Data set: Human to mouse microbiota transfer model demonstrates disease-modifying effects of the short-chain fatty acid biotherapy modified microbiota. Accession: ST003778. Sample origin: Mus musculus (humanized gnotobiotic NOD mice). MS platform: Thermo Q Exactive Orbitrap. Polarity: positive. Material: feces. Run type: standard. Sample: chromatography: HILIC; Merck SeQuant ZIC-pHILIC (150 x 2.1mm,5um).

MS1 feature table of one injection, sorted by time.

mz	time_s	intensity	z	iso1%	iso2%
212.0680	601	1.6e5	-	-	-
171.1208	601	1.2e5	-	-	-
203.9561	601	1.0e5	-	-	-
100.0852	602	3.4e5	-	-	-
196.0607	602	1.3e5	-	-	-
124.0395	602	1.0e5	-	-	-
253.9238	602	1.0e5	-	-	-
343.3066	603	1.9e5	-	-	-
179.0555	603	1.5e5	-	-	-
648.8191	603	1.3e5	-	-	-
285.2415	603	1.3e5	-	-	-
233.0635	604	7.1e5	-	-	-
236.1314	604	2.5e5	-	-	-
132.0658	604	1.3e5	-	-	-
121.0283	604	1.1e5	-	-	-
147.1131	604	9.9e4	-	-	-
220.1545	604	9.4e4	-	-	-
190.1080	605	6.8e5	-	-	-
228.1087	605	1.1e5	-	-	-
129.0661	605	9.8e4	-	-	-
100.1270	606	2.2e5	-	-	-
159.0089	606	1.9e5	-	-	-
392.2224	606	1.7e5	-	-	-
456.3527	606	1.5e5	-	-	-
86.0602	606	1.4e5	-	-	-
182.1543	606	1.1e5	-	-	-
249.0374	606	1.1e5	-	-	-
142.1226	606	1.1e5	-	-	-
211.0819	607	2.6e5	-	-	-
193.0713	607	1.4e5	-	-	-
413.7907	608	1.7e5	-	-	-
362.0232	608	1.5e5	-	-	-
142.0978	608	1.1e5	-	-	-
266.1264	608	1.1e5	-	-	-
158.1180	608	1.0e5	-	-	-
137.0460	609	4.1e5	-	-	-
160.0972	609	2.3e5	-	-	-
212.0136	609	1.0e5	-	-	-
271.1442	610	5.2e5	-	-	-
340.2262	610	2.3e5	-	-	-
546.7952	610	1.3e5	-	-	-
111.0441	610	1.2e5	-	-	-
480.8217	610	1.2e5	-	-	-
262.1442	610	1.1e5	-	-	-
155.1294	610	1.0e5	-	-	-
968.7757	610	1.0e5	-	-	-
236.1503	610	9.1e4	-	-	-
212.0789	611	2.6e5	-	-	-
123.0404	611	1.5e5	-	-	-
159.0282	611	1.3e5	-	-	-
424.0243	611	1.3e5	-	-	-
203.1071	611	1.2e5	-	-	-
137.0811	612	1.4e5	-	-	-
129.9572	612	1.3e5	-	-	-
113.0710	612	1.3e5	-	-	-
252.1445	612	1.3e5	-	-	-
307.2133	612	1.0e5	-	-	-
564.8366	612	9.6e4	-	-	-
88.0757	613	2.2e5	-	-	-
129.1024	613	1.2e5	-	-	-
236.1913	613	1.1e5	-	-	-
334.8668	614	1.6e5	-	-	-
702.4956	614	1.0e5	-	-	-
250.0800	615	4.8e5	-	-	-
237.1963	615	3.4e5	-	-	-
187.0095	615	3.2e5	-	-	-
100.1383	615	2.3e5	-	-	-
266.0543	615	1.7e5	-	-	-
358.8938	615	1.2e5	-	-	-
208.9916	616	2.9e5	-	-	-
292.9736	616	1.7e5	-	-	-
398.9385	616	1.3e5	-	-	-
307.1080	616	1.3e5	-	-	-
171.1206	616	1.1e5	-	-	-
198.0879	617	2.3e5	-	-	-
348.7736	618	1.6e5	-	-	-
268.1912	618	1.0e5	-	-	-
212.0744	619	3.7e5	-	-	-
125.0347	619	3.0e5	-	-	-
212.0678	619	2.1e5	-	-	-
231.1343	619	1.7e5	-	-	-
100.0394	619	1.6e5	-	-	-
165.0274	619	1.5e5	-	-	-
327.2834	619	1.0e5	-	-	-
100.0990	620	4.8e5	-	-	-
212.1293	620	3.9e5	-	-	-
220.1337	620	2.7e5	-	-	-
340.3290	620	2.3e5	2	43	-
379.2380	620	1.3e5	-	-	-
338.2442	620	1.0e5	-	-	-
121.0400	620	9.8e4	-	-	-
272.1485	620	1.4e5	-	-	-
168.0691	620	1.2e5	-	-	-
212.1761	620	1.1e5	-	-	-
240.1428	620	1.1e5	-	-	-
166.1080	620	9.5e4	-	-	-
342.2657	621	1.7e5	-	-	-
462.8507	621	1.6e5	-	-	-
116.1435	622	2.5e5	-	-	-
144.1022	622	2.0e5	-	-	-
212.1229	622	1.6e5	-	-	-
226.9049	622	1.4e5	-	-	-
486.8359	622	1.1e5	-	-	-
360.1814	622	1.1e5	-	-	-
158.0968	622	1.0e5	-	-	-
679.4520	623	1.1e5	-	-	-
208.9390	623	1.0e5	-	-	-
352.8763	623	9.6e4	-	-	-
158.1181	623	9.3e4	-	-	-
213.1782	624	1.7e5	-	-	-
453.4100	624	1.4e5	-	-	-
224.1859	624	1.3e5	-	-	-
471.3498	625	2.1e5	-	-	-
236.1809	625	1.7e5	-	-	-
340.2042	625	1.4e5	-	-	-
101.1183	625	1.4e5	-	-	-
148.0395	625	1.2e5	-	-	-
214.1004	626	4.6e5	-	-	-
210.1145	626	2.1e5	-	-	-
173.0811	626	1.4e5	-	-	-
401.2475	626	1.1e5	-	-	-
212.1169	628	3.9e5	-	-	-
215.0946	628	2.3e5	-	-	-
312.1295	628	2.1e5	-	-	-
171.1021	628	9.4e4	-	-	-
239.1497	628	9.4e4	-	-	-
152.0320	629	4.2e5	-	-	-
100.0995	629	4.0e5	-	-	-
212.0788	629	3.0e5	-	-	-
212.0577	629	2.9e5	-	-	-
132.1022	629	2.8e5	-	-	-
163.1233	629	2.8e5	-	-	-
256.0593	629	2.4e5	-	-	-
319.9709	629	1.8e5	-	-	-
118.0651	629	1.1e5	-	-	-
155.1069	629	1.1e5	-	-	-
106.0864	629	1.1e5	-	-	-
258.1087	629	1.0e5	-	-	-
195.9962	630	4.1e5	-	-	-
279.9783	630	3.1e5	-	-	-
385.9430	630	1.5e5	-	-	-
145.0973	630	1.4e5	-	-	-
256.1656	630	1.1e5	-	-	-
252.0487	630	1.1e5	-	-	-
114.0664	630	1.0e5	-	-	-
317.1719	630	9.1e4	-	-	-
171.0767	631	3.9e5	-	-	-
442.9018	631	1.2e5	-	-	-
174.0141	632	1.5e5	-	-	-
118.0499	632	1.1e5	-	-	-
212.0163	632	9.7e4	-	-	-
157.0975	632	9.4e4	-	-	-
261.1213	632	9.2e4	-	-	-
236.0733	633	2.3e5	-	-	-
261.0881	633	1.9e5	-	-	-
363.9607	633	1.1e5	-	-	-
204.1235	634	4.8e5	-	-	-
343.1545	634	1.3e5	-	-	-
352.2532	634	1.3e5	-	-	-
211.1810	634	1.3e5	-	-	-
508.8468	634	1.1e5	-	-	-
130.0367	634	9.7e4	-	-	-
147.0766	634	9.7e4	-	-	-
111.0441	634	9.4e4	-	-	-
212.0628	635	2.3e5	-	-	-
86.0602	635	1.2e5	-	-	-
679.5728	635	9.9e4	-	-	-
147.1131	635	9.6e4	-	-	-
194.1452	636	1.9e5	-	-	-
114.0552	636	1.3e5	-	-	-
187.1082	636	9.8e4	-	-	-
285.0545	637	1.5e5	-	-	-
372.2499	637	1.2e5	-	-	-
246.1705	637	1.0e5	-	-	-
340.0420	637	9.9e4	-	-	-
212.1226	638	1.8e5	-	-	-
340.1923	638	1.4e5	-	-	-
105.0700	638	1.3e5	-	-	-
238.1441	638	9.2e4	-	-	-
380.8749	639	4.6e5	-	-	-
225.1319	639	2.7e5	-	-	-
163.1333	639	1.4e5	-	-	-
448.3025	640	4.6e5	-	-	-
151.0961	640	3.9e5	-	-	-
440.8303	640	1.9e5	-	-	-
152.1414	641	8.5e5	-	-	-
374.8577	641	2.7e5	-	-	-
212.9363	641	2.6e5	-	-	-
446.8475	642	4.4e5	-	-	-
800.8132	642	3.1e5	-	-	-
208.1338	642	2.5e5	-	-	-
116.0707	643	2.5e5	-	-	-
133.0649	645	4.0e5	-	-	-
166.9754	645	2.5e5	-	-	-
144.1021	646	9.6e5	-	-	-
701.4932	646	8.4e5	-	-	-
195.1220	646	5.8e5	-	-	-
252.9285	646	3.7e5	-	-	-
380.9009	647	6.3e5	-	-	-
97.9914	648	9.6e5	-	-	-
87.0439	649	6.3e5	-	-	-
100.1155	649	6.2e5	-	-	-
453.3114	649	4.6e5	-	-	-
223.0970	649	4.3e5	-	-	-
453.8454	650	8.5e5	-	-	-
270.1324	650	6.2e5	-	-	-
88.0757	650	3.8e5	-	-	-
92.0424	650	3.5e5	-	-	-
296.9184	651	1.0e6	-	-	-
103.0389	651	3.9e5	-	-	-
102.0915	652	9.7e5	-	-	-
128.9489	652	5.2e5	-	-	-
86.0316	654	4.2e5	-	-	-
279.1584	655	5.7e5	-	-	-
208.1341	655	4.1e5	-	-	-
716.8285	656	4.9e5	-	-	-
356.2798	656	3.9e5	-	-	-
132.1022	656	3.2e5	-	-	-
207.1591	657	2.9e5	-	-	-
227.6774	658	6.1e5	-	-	-
402.8831	658	5.5e5	-	-	-
380.8751	659	5.9e5	-	-	-
88.0757	659	2.9e5	-	-	-
123.0405	659	2.8e5	-	-	-
217.1076	660	5.6e5	-	-	-
400.2443	660	4.0e5	-	-	-
133.0649	660	3.6e5	-	-	-
277.2299	661	6.5e5	-	-	-
166.0504	661	3.2e5	-	-	-
187.0695	663	2.9e5	-	-	-
222.1492	663	2.6e5	-	-	-
212.1230	663	2.6e5	-	-	-
145.0975	663	2.0e5	-	-	-
154.0866	663	1.4e5	-	-	-
248.1982	664	7.2e5	-	-	-
160.0972	664	2.2e5	-	-	-
778.8299	664	1.3e5	-	-	-
180.0446	664	9.4e4	-	-	-
342.2663	665	1.6e5	-	-	-
234.1858	665	1.3e5	-	-	-
240.1429	665	1.2e5	-	-	-
145.9858	665	1.1e5	-	-	-
132.0658	665	1.0e5	-	-	-
212.1295	666	6.0e5	-	-	-
212.0677	666	3.5e5	-	-	-
373.2585	666	1.4e5	-	-	-
340.2262	667	2.6e5	-	-	-
296.0521	667	1.6e5	-	-	-
407.9639	667	1.2e5	-	-	-
326.2808	667	1.2e5	-	-	-
171.1208	667	1.2e5	-	-	-
304.1752	667	1.2e5	-	-	-
135.0389	667	1.2e5	-	-	-
738.8111	667	9.4e4	-	-	-
252.0489	668	1.5e5	-	-	-
365.2069	668	1.2e5	-	-	-
121.0399	668	1.1e5	-	-	-
808.1464	669	2.3e5	-	-	-
237.1964	669	2.0e5	-	-	-
830.1296	669	9.5e4	-	-	-
166.9754	670	1.8e5	-	-	-
212.0334	670	1.8e5	-	-	-
103.9557	670	1.4e5	-	-	-
788.1684	670	1.2e5	-	-	-
198.1856	670	1.1e5	-	-	-
107.0493	671	4.1e5	-	-	-
88.0756	671	2.6e5	-	-	-
348.0710	671	2.3e5	-	-	-
439.1017	671	2.2e5	-	-	-
95.0605	671	2.0e5	-	-	-
176.0711	672	2.3e5	-	-	-
311.2005	672	2.3e5	-	-	-
301.9996	672	1.9e5	-	-	-
128.0820	672	1.2e5	-	-	-
180.1027	672	1.1e5	-	-	-
85.0285	672	1.1e5	-	-	-
231.0770	672	9.3e4	-	-	-
118.0653	673	3.8e5	-	-	-
112.0507	673	3.7e5	-	-	-
313.1761	673	1.6e5	-	-	-
456.3522	673	1.4e5	-	-	-
106.0652	674	4.3e5	-	-	-
254.1499	674	1.8e5	-	-	-
153.0914	674	1.2e5	-	-	-
341.9920	674	1.1e5	-	-	-
222.1127	675	3.9e5	-	-	-
184.0644	675	2.6e5	-	-	-
236.0274	675	2.1e5	-	-	-
218.1389	675	1.4e5	-	-	-
182.1907	675	1.4e5	-	-	-
508.8468	675	1.1e5	-	-	-
679.4514	675	9.4e4	-	-	-
196.0350	675	9.2e4	-	-	-
422.1823	676	5.9e5	-	-	-
143.1070	676	1.7e5	-	-	-
290.8850	676	1.4e5	-	-	-
193.0960	676	1.3e5	-	-	-
300.2900	676	1.1e5	-	-	-
208.1703	676	9.6e4	-	-	-
418.8506	676	9.4e4	-	-	-
212.1232	677	3.8e5	-	-	-
233.0766	677	2.4e5	-	-	-
256.0595	677	2.2e5	-	-	-
212.1752	677	1.6e5	-	-	-
255.0579	677	1.4e5	-	-	-
208.9390	677	1.3e5	-	-	-
663.8478	677	1.2e5	-	-	-
135.0389	677	1.1e5	-	-	-
235.1179	677	1.0e5	-	-	-
358.8939	677	9.7e4	-	-	-
252.1591	677	9.4e4	-	-	-
305.0844	678	3.6e5	-	-	-
166.1078	678	1.9e5	-	-	-
164.0922	678	1.5e5	-	-	-
452.3575	678	1.3e5	-	-	-
445.1647	678	9.2e4	-	-	-
393.3128	678	9.1e4	-	-	-
682.5212	679	1.1e5	-	-	-
236.1807	679	9.8e4	-	-	-
690.8070	679	9.6e4	-	-	-
398.8420	679	9.2e4	-	-	-
125.0963	680	4.4e5	-	-	-
207.1429	680	3.0e5	-	-	-
212.0109	680	1.6e5	-	-	-
423.1850	680	1.5e5	-	-	-
127.0867	680	1.2e5	-	-	-
212.0618	681	6.9e5	-	-	-
172.1165	681	3.4e5	-	-	-
340.1911	681	3.0e5	-	-	-
340.3394	681	2.1e5	-	-	-
172.1050	681	1.7e5	-	-	-
227.1389	681	1.6e5	-	-	-
227.0683	681	1.5e5	-	-	-
163.1332	681	1.2e5	-	-	-
215.1756	681	1.2e5	-	-	-
221.1173	681	9.7e4	-	-	-
104.0743	681	9.2e4	-	-	-
274.9357	682	1.6e5	-	-	-
149.1176	682	1.3e5	-	-	-
212.0517	683	9.8e4	-	-	-
472.3784	684	1.1e5	-	-	-
260.1859	686	1.2e5	-	-	-
186.9126	686	9.7e4	-	-	-
348.2574	687	1.4e5	-	-	-
129.0660	687	1.4e5	-	-	-
277.7313	687	1.4e5	-	-	-
178.1075	687	9.6e4	-	-	-
542.8567	687	9.2e4	-	-	-
302.5650	687	1.2e5	-	-	-
187.1080	687	1.2e5	-	-	-
968.7772	687	1.2e5	-	-	-
203.9562	687	1.1e5	-	-	-
253.9238	688	2.4e5	-	-	-
141.0660	688	1.2e5	-	-	-
170.1290	688	1.1e5	-	-	-
552.8134	688	9.8e4	-	-	-
212.1295	689	5.8e5	-	-	-
212.0680	689	3.2e5	-	-	-
340.3288	689	2.3e5	-	-	-
348.7737	689	2.1e5	-	-	-
738.8103	689	1.2e5	-	-	-
132.9649	689	1.0e5	-	-	-
392.2235	689	9.7e4	-	-	-
239.0964	690	2.8e5	-	-	-
381.8966	690	1.1e5	-	-	-
204.0501	690	1.0e5	-	-	-
384.2214	690	9.4e4	-	-	-
319.8956	691	2.7e5	-	-	-
697.5399	691	2.1e5	-	-	-
107.9669	691	1.6e5	-	-	-
210.1495	691	1.2e5	-	-	-
158.1654	691	9.9e4	-	-	-
527.8812	692	1.4e5	-	-	-
276.0498	693	8.6e5	-	-	-
261.0796	693	6.0e5	-	-	-
313.1760	693	1.2e5	-	-	-
304.0401	693	1.1e5	-	-	-
203.1071	693	1.0e5	-	-	-
676.8120	693	9.9e4	-	-	-
549.8647	693	9.9e4	-	-	-
282.0577	694	3.1e5	-	-	-
326.2804	694	1.4e5	-	-	-
213.9315	694	1.2e5	-	-	-
162.0767	694	1.1e5	-	-	-
204.0672	695	3.9e5	-	-	-
229.1815	695	1.6e5	-	-	-
89.1074	695	1.4e5	-	-	-
220.0833	696	3.1e5	-	-	-
316.9270	696	1.6e5	-	-	-
111.0555	696	1.5e5	-	-	-
171.1054	696	1.1e5	-	-	-
277.0531	696	1.1e5	-	-	-
97.9914	697	8.8e5	-	-	-
168.0656	697	8.4e5	1	13	11
348.0529	697	3.3e5	-	-	-
96.9574	697	2.3e5	-	-	-
127.0392	697	2.2e5	-	-	-
471.1639	697	2.2e5	-	-	-
204.1126	697	2.1e5	-	-	-
142.1172	697	2.0e5	-	-	-
